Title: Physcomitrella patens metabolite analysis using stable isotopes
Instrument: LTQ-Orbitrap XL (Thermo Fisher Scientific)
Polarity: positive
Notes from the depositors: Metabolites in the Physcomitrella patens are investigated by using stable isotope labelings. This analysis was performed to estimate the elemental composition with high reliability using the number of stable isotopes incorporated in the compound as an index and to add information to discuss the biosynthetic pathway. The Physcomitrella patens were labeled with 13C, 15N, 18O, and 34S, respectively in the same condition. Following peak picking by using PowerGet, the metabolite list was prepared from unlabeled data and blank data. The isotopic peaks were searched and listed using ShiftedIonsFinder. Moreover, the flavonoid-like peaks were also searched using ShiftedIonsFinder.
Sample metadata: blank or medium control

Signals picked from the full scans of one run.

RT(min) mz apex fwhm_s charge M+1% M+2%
14.52 110.020 1.8e5 23 - - -
14.55 158.961 3.5e5 34 - - -
14.55 195.088 8.3e4 808 - - -
14.59 113.964 7.8e4 68 - - -
14.74 182.985 3.9e5 68 - - -
14.74 141.959 1.9e5 25 - - -
14.74 171.149 1.2e5 32 - - -
14.74 102.091 9.9e4 43 - - -
14.78 110.020 1.4e5 9 - - -
14.97 158.003 4.4e5 36 - - -
15.01 186.956 6.7e5 32 - - -
15.01 158.961 4.0e5 55 - - -
15.01 201.008 1.9e5 157 1 4 -
15.05 132.004 6.9e4 144 - - -
15.12 158.003 4.3e5 9 - - -
15.31 141.959 1.7e5 37 - - -
15.50 158.003 4.3e5 21 - - -
15.54 186.956 6.8e5 51 - - -
15.54 141.959 1.6e5 30 - - -
15.62 204.027 1.1e5 97 - - -
15.69 113.964 6.6e4 21 - - -
15.85 182.985 3.3e5 121 - - -
15.85 171.149 1.2e5 41 - - -
15.89 158.961 3.5e5 12 - - -
15.93 158.003 4.4e5 23 - - -
15.93 141.959 1.5e5 30 - - -
16.00 171.149 1.2e5 11 - - -
16.04 158.003 4.2e5 9 - - -
16.23 158.961 4.5e5 49 - - -
16.23 113.964 6.7e4 77 - - -
16.27 158.003 3.7e5 9 - - -
16.27 111.020 8.3e4 125 - - -
16.38 141.959 1.4e5 21 - - -
16.38 171.149 1.2e5 49 - - -
16.46 110.020 1.4e5 19 - - -
16.54 158.003 4.8e5 33 - - -
16.54 110.020 1.8e5 21 - - -
16.70 135.102 1.3e5 7 1 12 -
16.77 135.102 3.3e5 14 1 5 -
16.81 110.020 1.5e5 19 - - -
